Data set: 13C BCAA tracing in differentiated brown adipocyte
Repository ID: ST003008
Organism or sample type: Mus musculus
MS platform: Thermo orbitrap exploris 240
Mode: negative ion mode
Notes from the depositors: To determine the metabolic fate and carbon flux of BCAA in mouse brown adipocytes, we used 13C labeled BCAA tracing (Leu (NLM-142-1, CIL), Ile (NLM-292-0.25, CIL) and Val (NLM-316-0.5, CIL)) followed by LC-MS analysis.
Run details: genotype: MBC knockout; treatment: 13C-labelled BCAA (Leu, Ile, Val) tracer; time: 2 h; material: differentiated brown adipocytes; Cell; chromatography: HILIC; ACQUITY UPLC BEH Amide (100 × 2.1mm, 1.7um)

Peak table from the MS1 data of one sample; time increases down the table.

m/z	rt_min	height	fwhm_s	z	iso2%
244.998	2.83	2.1e5	22	-	-
86.025	2.83	1.4e5	29	-	-
218.989	2.83	8.1e4	20	-	-
282.047	2.83	6.9e4	17	-	-
117.019	2.85	5.7e5	12	-	-
202.084	2.85	4.7e5	10	-	-
269.063	2.85	4.2e5	11	1	-
114.020	2.85	3.2e5	9	-	-
251.015	2.85	1.6e5	21	-	-
184.986	2.85	1.2e5	24	-	-
253.031	2.85	1.2e5	45	-	-
96.009	2.85	6.3e4	50	-	-
242.044	2.86	4.8e5	9	-	-
283.104	2.86	2.9e5	11	-	-
481.257	2.86	2.3e5	20	1	-
147.066	2.86	1.4e5	19	-	-
229.020	2.86	7.4e4	23	-	-
206.067	2.86	6.8e4	6	-	-
149.046	2.88	2.0e5	38	-	-
244.041	2.88	1.8e5	8	-	-
262.057	2.88	1.6e5	27	-	-
156.001	2.88	1.4e5	60	-	-
187.019	2.88	9.7e4	14	-	-
212.041	2.88	8.3e4	12	-	-
197.032	2.89	3.1e5	2	-	-
90.019	2.89	1.1e5	3	-	-
209.067	2.89	1.0e5	25	-	-
141.019	2.92	4.3e5	3	-	-
185.022	2.92	2.7e5	14	-	-
240.036	2.93	5.7e5	49	-	-
203.033	2.93	1.1e5	19	-	-
418.069	2.93	1.1e5	11	-	-
289.102	2.93	1.0e5	18	-	-
203.087	2.93	9.9e4	12	-	-
415.094	2.93	9.5e4	8	-	-
239.970	2.93	9.1e4	32	-	-
159.030	2.94	7.4e5	25	-	-
117.019	2.94	7.4e5	21	1	-
182.013	2.94	8.9e4	11	-	-
258.083	2.96	1.4e5	10	-	-
